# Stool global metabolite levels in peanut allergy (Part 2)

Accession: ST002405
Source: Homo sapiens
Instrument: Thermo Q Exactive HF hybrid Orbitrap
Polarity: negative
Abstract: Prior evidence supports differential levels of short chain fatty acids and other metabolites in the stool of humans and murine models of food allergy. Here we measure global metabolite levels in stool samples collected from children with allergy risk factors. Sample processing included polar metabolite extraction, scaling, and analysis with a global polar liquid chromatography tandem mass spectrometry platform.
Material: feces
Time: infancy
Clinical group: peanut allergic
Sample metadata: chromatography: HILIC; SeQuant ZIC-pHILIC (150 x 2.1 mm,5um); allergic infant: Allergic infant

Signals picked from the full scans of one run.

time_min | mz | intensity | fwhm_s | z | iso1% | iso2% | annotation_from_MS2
6.44 | 181.0057 | 7.5e5 | 8 | - | - | - |
6.44 | 134.0464 | 3.8e5 | 18 | - | - | - |
6.46 | 73.0172 | 1.9e6 | 8 | - | - | - |
6.46 | 161.0084 | 7.8e5 | 18 | 1 | 6 | - |
6.49 | 147.0654 | 7.8e6 | 19 | - | - | - |
6.49 | 174.0767 | 2.2e6 | 22 | 1 | 5 | - |
6.49 | 323.0983 | 4.3e5 | 15 | - | - | - |
6.49 | 71.0127 | 3.9e5 | 17 | - | - | - |
6.52 | 161.0448 | 8.5e7 | 21 | 1 | 6 | 1 |
6.52 | 143.0343 | 3.6e5 | 20 | - | - | - |
6.52 | 353.1041 | 3.2e5 | 19 | 1 | 12 | - |
6.54 | 161.0818 | 8.6e5 | 16 | 1 | 4 | - |
6.57 | 130.0501 | 2.0e6 | 19 | 1 | 4 | - |
6.57 | 82.9530 | 9.5e5 | 11 | - | - | - |
6.57 | 145.0499 | 6.6e5 | 23 | - | - | - |
6.57 | 343.1035 | 3.9e5 | 15 | - | - | - |
6.59 | 251.0784 | 2.5e6 | 20 | 1 | 9 | - | Deoxyinosine, C10H12N4O4 [M-H]-
6.59 | 300.3489 | 4.8e5 | 11 | - | - | - |
6.59 | 172.0611 | 3.3e5 | 19 | - | - | - |
6.62 | 166.0173 | 6.9e6 | 15 | 1 | 2 | 2 |
6.62 | 371.0942 | 8.0e5 | 13 | 1 | 16 | - |
6.64 | 181.0501 | 2.7e8 | 19 | 1 | 10 | 1 |
6.64 | 363.1087 | 4.4e6 | 13 | 1 | 17 | 2 | C18H19O8-
6.64 | 135.0444 | 1.8e6 | 16 | 1 | 6 | - |
6.64 | 163.0394 | 1.6e6 | 19 | 1 | 7 | - |
6.64 | 203.0321 | 9.5e5 | 22 | - | - | - |
6.64 | 385.0904 | 7.0e5 | 19 | 1 | 24 | - |
6.64 | 100.9847 | 3.5e5 | 21 | - | - | - |
6.67 | 112.9847 | 6.3e5 | 10 | - | - | - |
6.67 | 161.0072 | 4.0e5 | 16 | - | - | - |
6.69 | 181.0062 | 2.4e6 | 19 | 1 | 10 | - |
6.69 | 187.1081 | 3.3e5 | 25 | - | - | - |
6.72 | 112.0506 | 5.5e5 | 17 | 1 | 2 | - |
6.76 | 181.0949 | 1.6e6 | 9 | - | - | - |
6.76 | 112.0507 | 6.9e5 | 17 | 1 | 2 | - |
6.76 | 131.0706 | 3.4e5 | 84 | 1 | 3 | - |
6.81 | 416.1561 | 4.4e5 | 17 | 1 | 20 | - |
6.81 | 166.0536 | 4.0e5 | 155 | - | - | - |
6.83 | 103.0390 | 1.7e6 | 17 | - | - | - |
6.88 | 234.0982 | 4.7e6 | 20 | 1 | 6 | - |
6.90 | 112.9847 | 8.8e5 | 57 | - | - | - |
6.93 | 164.0348 | 1.7e6 | 9 | 1 | 6 | - |
6.98 | 133.0497 | 1.9e7 | 23 | 1 | 4 | - |
7.03 | 89.0384 | 3.3e5 | 6 | - | - | - |
7.06 | 164.0710 | 2.7e7 | 18 | 1 | 10 | - |
7.06 | 160.0609 | 3.0e6 | 19 | 1 | 3 | - |
7.06 | 190.0716 | 2.9e6 | 19 | 1 | 4 | 1 |
7.06 | 174.0984 | 9.4e5 | 15 | - | - | - |
7.06 | 191.0556 | 6.0e5 | 37 | - | - | - |
7.06 | 89.0078 | 3.4e5 | 6 | - | - | - |
7.08 | 143.0341 | 4.3e6 | 21 | 1 | 3 | - |
7.08 | 350.1093 | 1.4e6 | 24 | 1 | 11 | 3 |
7.10 | 89.0084 | 5.2e5 | 7 | - | - | - |
7.15 | 135.0303 | 3.8e6 | 17 | 1 | 3 | - |
7.17 | 194.0454 | 1.6e6 | 20 | 1 | 6 | - |
7.20 | 89.0234 | 4.2e7 | 22 | 1 | 3 | - |
7.20 | 305.1048 | 3.6e5 | 14 | 1 | 12 | 4 |
7.25 | 135.0653 | 8.5e6 | 19 | 1 | 3 | - |
7.25 | 146.0452 | 9.3e5 | 19 | 1 | 3 | - |
7.25 | 151.0395 | 3.3e5 | 22 | 1 | 9 | - |
7.28 | 125.0459 | 2.8e6 | 15 | 1 | 2 | - |
7.28 | 91.0389 | 2.2e6 | 13 | 1 | 1 | 7 |
7.30 | 89.0386 | 6.0e5 | 16 | - | - | - |
7.35 | 165.0221 | 8.6e5 | 20 | 1 | 2 | 3 |
7.35 | 84.0080 | 5.4e5 | 59 | - | - | - |
7.35 | 89.0085 | 3.5e5 | 7 | - | - | - |
7.37 | 100.9846 | 8.7e5 | 51 | - | - | - |
7.44 | 151.0254 | 1.6e6 | 18 | - | - | - |
7.44 | 172.0610 | 6.9e5 | 20 | - | - | - |
7.44 | 267.0832 | 4.4e5 | 21 | - | - | - |
7.44 | 144.9748 | 3.6e5 | 64 | - | - | - |
7.46 | 180.0523 | 1.5e6 | 17 | - | - | - |
7.46 | 267.0736 | 6.2e5 | 20 | 1 | 9 | - |
7.51 | 204.0874 | 2.6e6 | 21 | 1 | 5 | - |
7.51 | 146.9652 | 8.9e5 | 17 | - | - | - |
7.58 | 181.0362 | 1.6e7 | 17 | 1 | 4 | - |
7.58 | 244.0324 | 5.6e6 | 13 | 1 | 3 | 1 |
7.58 | 363.0808 | 8.8e5 | 17 | 1 | 12 | - | C12H11N8O6-
7.58 | 123.9879 | 4.1e5 | 17 | - | - | - |
7.61 | 137.1037 | 8.4e5 | 16 | - | - | - |
7.61 | 87.0440 | 3.8e5 | 15 | - | - | - |
7.61 | 355.0992 | 3.3e5 | 10 | 1 | 16 | - |
7.63 | 217.0827 | 2.9e6 | 12 | 1 | 6 | - |
7.63 | 143.0343 | 9.3e5 | 15 | 1 | 4 | - |
7.63 | 223.0568 | 8.0e5 | 10 | 1 | 7 | - |
7.63 | 280.0786 | 5.5e5 | 10 | 1 | 11 | - |
7.65 | 130.0864 | 6.2e7 | 20 | 1 | 7 | - |
7.65 | 196.0723 | 6.8e5 | 10 | - | - | - |
7.68 | 160.0608 | 1.6e7 | 12 | 1 | 3 | - |
7.68 | 128.0602 | 1.1e6 | 6 | 1 | 6 | 67 |
7.68 | 130.1130 | 7.4e5 | 15 | - | - | - |
7.71 | 322.1142 | 1.9e6 | 12 | 1 | 10 | - |
7.71 | 163.0223 | 1.3e6 | 6 | - | - | - |
7.71 | 292.1039 | 8.0e5 | 15 | 1 | 11 | - |
7.71 | 119.0341 | 6.2e5 | 16 | - | - | - |
7.71 | 150.0166 | 4.4e5 | 12 | - | - | - |
7.71 | 345.1050 | 3.7e5 | 11 | - | - | - |
7.71 | 145.0497 | 3.2e5 | 6 | - | - | - |
7.73 | 128.0344 | 1.2e8 | 12 | 1 | 5 | - |
7.73 | 226.0565 | 4.5e6 | 11 | 1 | 6 | - |
